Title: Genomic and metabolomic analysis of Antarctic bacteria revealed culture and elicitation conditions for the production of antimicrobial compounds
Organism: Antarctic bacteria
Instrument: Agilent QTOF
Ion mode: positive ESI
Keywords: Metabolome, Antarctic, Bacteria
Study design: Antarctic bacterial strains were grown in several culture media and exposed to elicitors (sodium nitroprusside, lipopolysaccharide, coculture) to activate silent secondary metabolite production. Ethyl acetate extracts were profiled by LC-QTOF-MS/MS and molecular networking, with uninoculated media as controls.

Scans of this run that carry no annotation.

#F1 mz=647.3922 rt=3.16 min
Top (> 60 %) at m/z 647.3922.
Low (≤ 5 %) at m/z 487.1992.

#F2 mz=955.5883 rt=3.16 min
Top (> 60 %) at m/z 955.5905.
Mid (5–25 %) at m/z 104.9530.
Low (≤ 5 %) at m/z 689.5671,698.5205,770.7089,888.5359.

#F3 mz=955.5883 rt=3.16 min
Top (> 60 %) at m/z 955.5847.
Low (≤ 5 %) at m/z 914.7826,606.5328,671.4316,709.7324,953.2455,901.6831,752.5306,670.8629,801.5678.

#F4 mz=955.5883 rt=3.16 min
Top (> 60 %) at m/z 955.5909.
Mid (5–25 %) at m/z 317.1785,433.9341,57.0688.
Low (≤ 5 %) at m/z 347.2196,229.1197,677.3978,671.4630,847.0215,673.4894.

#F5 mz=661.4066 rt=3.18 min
Top (> 60 %) at m/z 661.4065.
Low (≤ 5 %) at m/z 243.2811,105.0698,381.3849.

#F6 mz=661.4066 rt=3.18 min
Top (> 60 %) at m/z 661.4083.
Low (≤ 5 %) at m/z 607.3945,301.2950,363.2203,59.0527,552.3220,226.9421,425.2701,659.1212,477.1777.

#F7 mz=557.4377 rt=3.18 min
Top (> 60 %) at m/z 557.4382.
Mid (5–25 %) at m/z 555.3344,87.0480.
Low (≤ 5 %) at m/z 149.0972,414.3240,215.1601,451.9377,515.1028.

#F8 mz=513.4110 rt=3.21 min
Top (> 60 %) at m/z 513.4141.
High (25–60 %) at m/z 69.0349.
Mid (5–25 %) at m/z 395.3124,163.0744,390.2226,130.0548,95.0518,55.0589,447.8982,231.1070.

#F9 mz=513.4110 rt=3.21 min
Top (> 60 %) at m/z 95.0496,111.0437,163.0745,395.3135,513.4139.
High (25–60 %) at m/z 185.0942,69.0337,231.0946,105.0671.
Mid (5–25 %) at m/z 67.0510.

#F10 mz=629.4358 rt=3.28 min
Top (> 60 %) at m/z 629.4380.
Low (≤ 5 %) at m/z 317.1738,573.3711,565.0218,448.2589,612.4400.

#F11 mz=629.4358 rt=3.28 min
Top (> 60 %) at m/z 629.4370.
Mid (5–25 %) at m/z 419.2230,474.3292.
Low (≤ 5 %) at m/z 163.1423,516.3666,389.2452,353.2672,301.1821,561.9930,317.1667.

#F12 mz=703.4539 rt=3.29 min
Top (> 60 %) at m/z 703.4557.

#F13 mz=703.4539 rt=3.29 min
Top (> 60 %) at m/z 703.4555.
Low (≤ 5 %) at m/z 703.7035.

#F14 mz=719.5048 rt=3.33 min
Top (> 60 %) at m/z 719.5054.
Mid (5–25 %) at m/z 435.2408.
Low (≤ 5 %) at m/z 652.9139,437.2569,453.2408,679.4985,717.3718,635.2302,436.2278.

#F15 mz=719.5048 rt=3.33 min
Top (> 60 %) at m/z 719.5060,435.2350.
Mid (5–25 %) at m/z 436.2357.
Low (≤ 5 %) at m/z 437.2362,379.1610.

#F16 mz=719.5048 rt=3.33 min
Top (> 60 %) at m/z 435.2352.
High (25–60 %) at m/z 436.2378.
Mid (5–25 %) at m/z 437.2391.
Low (≤ 5 %) at m/z 453.2406.

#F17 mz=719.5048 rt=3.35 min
Top (> 60 %) at m/z 719.5090.
Mid (5–25 %) at m/z 435.2371.
Low (≤ 5 %) at m/z 436.2402.

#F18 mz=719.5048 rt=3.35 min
Top (> 60 %) at m/z 719.5079,435.2347.
Mid (5–25 %) at m/z 436.2396.
Low (≤ 5 %) at m/z 437.2350.

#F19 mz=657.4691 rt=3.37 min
Top (> 60 %) at m/z 657.4719.
Low (≤ 5 %) at m/z 311.2897,85.1008,642.0366,419.9599,531.7939.

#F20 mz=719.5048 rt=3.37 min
Top (> 60 %) at m/z 719.5040,435.2244.
High (25–60 %) at m/z 435.2519.
Mid (5–25 %) at m/z 395.2427,679.4789,81.9624,715.0670,372.1090,717.7687.
Low (≤ 5 %) at m/z 433.1130.

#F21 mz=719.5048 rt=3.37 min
Top (> 60 %) at m/z 435.2337,719.5010.
High (25–60 %) at m/z 431.2945,86.0991.
Mid (5–25 %) at m/z 436.2396,362.2251,430.9067,704.7946,87.0826,453.2365.

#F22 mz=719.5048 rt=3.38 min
Top (> 60 %) at m/z 435.2324.
Mid (5–25 %) at m/z 436.2364,647.8243,717.0466,688.4957,193.1238.
Low (≤ 5 %) at m/z 206.0029,543.9663.

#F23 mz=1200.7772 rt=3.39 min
Top (> 60 %) at m/z 1200.7841.
Low (≤ 5 %) at m/z 221.0831.

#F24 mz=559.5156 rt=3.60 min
Top (> 60 %) at m/z 559.5162.
Low (≤ 5 %) at m/z 543.4825.

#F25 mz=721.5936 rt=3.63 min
Top (> 60 %) at m/z 721.5937.
Low (≤ 5 %) at m/z 113.0164,71.0834,233.1712,718.5670.

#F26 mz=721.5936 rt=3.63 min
Top (> 60 %) at m/z 721.5938.
Low (≤ 5 %) at m/z 467.3933,480.3476,87.0443,675.5410,682.4572,485.4096,203.1248,155.1792,437.3309.

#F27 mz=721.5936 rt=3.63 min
Top (> 60 %) at m/z 721.5943.
Mid (5–25 %) at m/z 203.1261.
Low (≤ 5 %) at m/z 623.4091,437.2979,381.2914,383.4332,87.0477,335.2208,57.0687,709.4490.

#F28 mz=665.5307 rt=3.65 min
Top (> 60 %) at m/z 665.5323.
Low (≤ 5 %) at m/z 311.2892,292.2184,661.9512.

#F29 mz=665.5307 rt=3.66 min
Top (> 60 %) at m/z 665.5314.
Low (≤ 5 %) at m/z 311.2888,351.2178,559.5194,85.0651.

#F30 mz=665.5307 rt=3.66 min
Top (> 60 %) at m/z 665.5289.
Low (≤ 5 %) at m/z 167.0809,87.0415,295.0716,484.3218,312.2960,650.2985,661.4117,663.3784,409.2791.
